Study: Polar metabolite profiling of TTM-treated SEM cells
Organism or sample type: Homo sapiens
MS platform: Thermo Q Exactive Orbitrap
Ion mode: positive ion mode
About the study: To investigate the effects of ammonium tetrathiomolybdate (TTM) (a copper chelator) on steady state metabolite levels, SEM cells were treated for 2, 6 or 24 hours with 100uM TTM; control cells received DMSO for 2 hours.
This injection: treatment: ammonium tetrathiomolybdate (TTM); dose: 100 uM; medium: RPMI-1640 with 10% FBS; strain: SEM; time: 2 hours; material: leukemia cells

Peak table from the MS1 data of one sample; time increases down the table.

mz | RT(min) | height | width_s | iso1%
796.690 | 18.98 | 9.9e4 | 11 | -
854.744 | 18.98 | 8.9e4 | 11 | -
714.742 | 18.98 | 8.2e4 | 10 | -
478.796 | 19.00 | 7.1e5 | 34 | -
518.788 | 19.00 | 3.9e5 | 29 | -
243.981 | 19.02 | 2.6e5 | 23 | -
186.919 | 19.02 | 2.6e5 | 23 | -
558.833 | 19.02 | 1.5e5 | 18 | -
181.034 | 19.02 | 1.3e5 | 76 | -
421.175 | 19.02 | 1.2e5 | 67 | -
346.851 | 19.02 | 1.2e5 | 26 | -
198.923 | 19.02 | 1.0e5 | 23 | -
196.938 | 19.02 | 9.1e4 | 35 | -
198.113 | 19.02 | 8.7e4 | 68 | -
350.849 | 19.04 | 5.8e5 | 20 | -
456.814 | 19.04 | 3.2e5 | 27 | -
540.797 | 19.04 | 2.0e5 | 34 | -
496.832 | 19.04 | 1.8e5 | 26 | -
578.752 | 19.04 | 1.8e5 | 34 | -
518.814 | 19.04 | 1.7e5 | 26 | -
724.735 | 19.04 | 1.3e5 | 31 | -
580.815 | 19.04 | 1.2e5 | 25 | -
618.770 | 19.04 | 1.2e5 | 33 | -
664.796 | 19.04 | 1.2e5 | 30 | -
496.768 | 19.04 | 1.2e5 | 31 | -
445.979 | 19.04 | 8.6e4 | 47 | -
138.920 | 19.04 | 8.3e4 | 38 | -
600.734 | 19.06 | 2.5e5 | 37 | -
472.788 | 19.06 | 1.9e5 | 33 | -
662.735 | 19.06 | 1.5e5 | 37 | -
534.788 | 19.06 | 1.3e5 | 21 | -
706.699 | 19.06 | 1.3e5 | 24 | -
746.718 | 19.06 | 1.1e5 | 37 | -
640.726 | 19.06 | 1.0e5 | 28 | -
156.946 | 19.06 | 9.0e4 | 27 | -
830.700 | 19.06 | 8.3e4 | 16 | -
434.832 | 19.08 | 3.2e5 | 25 | -
144.933 | 19.08 | 2.3e5 | 20 | -
240.887 | 19.08 | 1.8e5 | 22 | -
390.803 | 19.08 | 1.6e5 | 25 | -
430.796 | 19.08 | 1.5e5 | 24 | -
556.770 | 19.08 | 1.3e5 | 34 | -
284.877 | 19.08 | 1.2e5 | 21 | -
399.252 | 19.08 | 1.1e5 | 62 | -
388.805 | 19.09 | 8.2e5 | 25 | -
284.838 | 19.09 | 3.3e5 | 18 | -
324.831 | 19.09 | 2.7e5 | 20 | -
144.934 | 19.09 | 2.7e5 | 22 | -
328.867 | 19.09 | 1.6e5 | 21 | -
640.752 | 19.09 | 1.5e5 | 37 | -
210.090 | 19.09 | 1.2e5 | 27 | -
512.806 | 19.09 | 1.2e5 | 21 | -
488.762 | 19.09 | 1.2e5 | 22 | -
230.140 | 19.09 | 1.0e5 | 71 | -
164.898 | 19.09 | 9.8e4 | 18 | -
656.726 | 19.09 | 9.7e4 | 27 | -
536.761 | 19.09 | 8.3e4 | 28 | -
80.954 | 19.11 | 3.2e5 | 21 | -
119.090 | 19.11 | 1.3e5 | 78 | -
178.123 | 19.11 | 1.1e5 | 79 | -
344.841 | 19.11 | 1.0e5 | 14 | -
178.874 | 19.13 | 5.6e5 | 19 | -
216.868 | 19.13 | 4.1e5 | 16 | -
147.169 | 19.13 | 3.6e5 | 126 | -
298.814 | 19.13 | 3.2e5 | 16 | -
96.928 | 19.13 | 2.9e5 | 20 | -
117.066 | 19.13 | 2.9e5 | 8 | -
202.893 | 19.13 | 2.7e5 | 21 | -
404.779 | 19.13 | 2.6e5 | 21 | -
184.074 | 19.13 | 2.3e5 | 57 | -
185.093 | 19.13 | 2.1e5 | 9 | -
167.155 | 19.13 | 2.0e5 | 86 | -
104.107 | 19.13 | 1.5e5 | 21 | -
143.082 | 19.13 | 1.1e5 | 8 | -
147.077 | 19.13 | 1.1e5 | 11 | -
233.079 | 19.13 | 1.0e5 | 14 | -
141.066 | 19.13 | 1.0e5 | 46 | -
382.797 | 19.13 | 1.0e5 | 15 | -
218.867 | 19.13 | 1.0e5 | 18 | -
129.066 | 19.13 | 8.8e4 | 9 | -
428.798 | 19.15 | 6.0e5 | 36 | -
494.770 | 19.15 | 5.2e5 | 37 | -
338.807 | 19.15 | 3.1e5 | 18 | -
366.823 | 19.15 | 2.8e5 | 19 | -
510.744 | 19.15 | 2.6e5 | 28 | -
450.806 | 19.15 | 2.0e5 | 31 | -
237.197 | 19.15 | 1.9e5 | 82 | -
550.736 | 19.15 | 1.6e5 | 26 | -
159.158 | 19.15 | 1.4e5 | 79 | -
162.906 | 19.15 | 1.3e5 | 19 | -
678.708 | 19.15 | 1.1e5 | 27 | -
718.727 | 19.15 | 1.0e5 | 28 | -
594.727 | 19.15 | 1.0e5 | 30 | -
466.780 | 19.15 | 9.8e4 | 19 | -
116.071 | 19.15 | 9.6e4 | 78 | -
574.807 | 19.15 | 9.2e4 | 25 | -
244.884 | 19.15 | 9.2e4 | 18 | -
596.788 | 19.15 | 9.1e4 | 24 | -
160.907 | 19.15 | 8.8e4 | 12 | -
406.777 | 19.15 | 8.7e4 | 18 | -
